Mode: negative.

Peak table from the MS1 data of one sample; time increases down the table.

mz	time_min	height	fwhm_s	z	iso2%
364.712	1.94	1.8e1	7	-	-
244.855	1.96	1.5e1	8	-	-
214.820	1.96	1.3e1	4	-	-
542.720	1.97	1.4e1	11	-	-
178.841	1.97	8.5e0	12	-	-
301.778	1.99	3.4e1	5	-	-
450.667	1.99	2.4e1	18	-	-
256.830	1.99	1.3e1	10	-	-
298.786	2.01	3.2e1	31	-	-
444.671	2.01	1.8e1	18	-	-
202.891	2.01	1.8e1	5	-	-
148.894	2.01	1.5e1	7	-	-
418.777	2.02	1.9e1	20	-	-
534.706	2.04	1.6e1	9	-	-
391.804	2.04	1.2e1	7	-	-
247.932	2.06	2.4e1	33	-	-
363.713	2.08	2.8e1	14	-	-
442.675	2.08	2.0e1	10	-	-
237.866	2.08	1.6e1	11	-	-
554.632	2.08	9.3e0	5	-	-
632.640	2.09	1.5e1	9	-	-
441.662	2.11	1.4e1	8	-	-
364.712	2.13	2.8e1	8	-	-
140.896	2.13	2.6e1	26	-	-
299.784	2.14	3.4e1	20	-	-
270.859	2.14	2.5e1	15	-	-
448.665	2.14	2.5e1	10	-	-
166.890	2.14	1.8e1	12	-	-
440.667	2.14	1.8e1	9	-	-
361.711	2.16	2.4e1	7	-	-
401.788	2.16	1.6e1	7	-	-
102.932	2.16	1.5e1	32	-	-
358.710	2.18	2.0e1	8	-	-
217.825	2.19	1.9e1	7	-	-
202.887	2.19	1.4e1	18	-	-
187.883	2.21	2.2e1	16	-	-
220.828	2.23	2.4e1	7	-	-
408.700	2.23	1.2e1	8	-	-
186.883	2.23	1.0e1	8	-	-
145.895	2.25	2.0e1	29	-	-
450.665	2.26	2.5e1	34	-	-
344.858	2.26	2.0e1	9	-	-
342.841	2.26	1.9e1	9	-	-
222.820	2.26	1.7e1	18	-	-
148.897	2.26	1.5e1	8	-	-
247.937	2.28	2.4e1	9	-	-
218.825	2.28	2.1e1	8	-	-
446.659	2.30	2.8e1	9	-	-
236.866	2.30	2.1e1	13	-	-
142.893	2.31	1.9e1	26	-	-
291.761	2.31	1.3e1	5	-	-
364.715	2.33	3.3e1	5	-	-
511.610	2.33	2.5e1	7	-	-
527.690	2.33	1.9e1	9	-	-
137.004	2.35	3.0e1	97	-	-
358.718	2.35	2.0e1	9	-	-
184.883	2.35	1.8e1	33	-	-
243.855	2.35	1.4e1	8	-	-
394.811	2.36	2.2e1	9	-	-
447.662	2.36	2.1e1	7	-	-
260.816	2.36	1.2e1	14	-	-
234.867	2.36	1.1e1	10	-	-
244.855	2.38	2.2e1	11	-	-
451.671	2.38	1.8e1	8	-	-
535.704	2.38	1.8e1	12	-	-
363.714	2.40	2.6e1	4	-	-
140.895	2.40	2.4e1	9	-	-
529.690	2.40	2.0e1	7	-	-
452.653	2.40	1.4e1	9	-	-
651.635	2.40	1.0e1	8	-	-
298.781	2.42	3.3e1	8	-	-
449.660	2.43	2.0e1	16	-	-
166.884	2.43	1.8e1	8	-	-
375.714	2.43	1.4e1	7	-	-
365.714	2.45	3.0e1	23	-	-
148.896	2.45	1.9e1	6	-	-
449.744	2.45	1.8e1	6	-	-
404.691	2.45	1.3e1	7	-	-
270.859	2.47	2.0e1	10	-	-
447.663	2.48	2.0e1	7	-	-
418.781	2.48	1.9e1	10	-	-
184.889	2.48	1.4e1	9	-	-
240.861	2.50	3.4e1	19	-	-
364.714	2.50	3.1e1	7	-	-
531.693	2.50	2.4e1	15	-	-
246.852	2.52	2.6e1	20	-	-
219.824	2.52	1.7e1	11	-	-
218.821	2.55	2.3e1	7	-	-
401.797	2.55	2.3e1	7	-	-
448.672	2.57	2.5e1	13	-	-
494.724	2.57	1.5e1	8	-	-
586.576	2.57	1.5e1	10	-	-
143.895	2.59	3.1e1	55	-	-
190.884	2.59	2.6e1	34	-	-
447.673	2.59	1.8e1	9	-	-
163.887	2.59	1.4e1	14	-	-
365.711	2.60	2.4e1	16	-	-
533.688	2.60	2.2e1	11	-	-
219.816	2.60	2.1e1	9	-	-
187.885	2.60	1.8e1	22	-	-
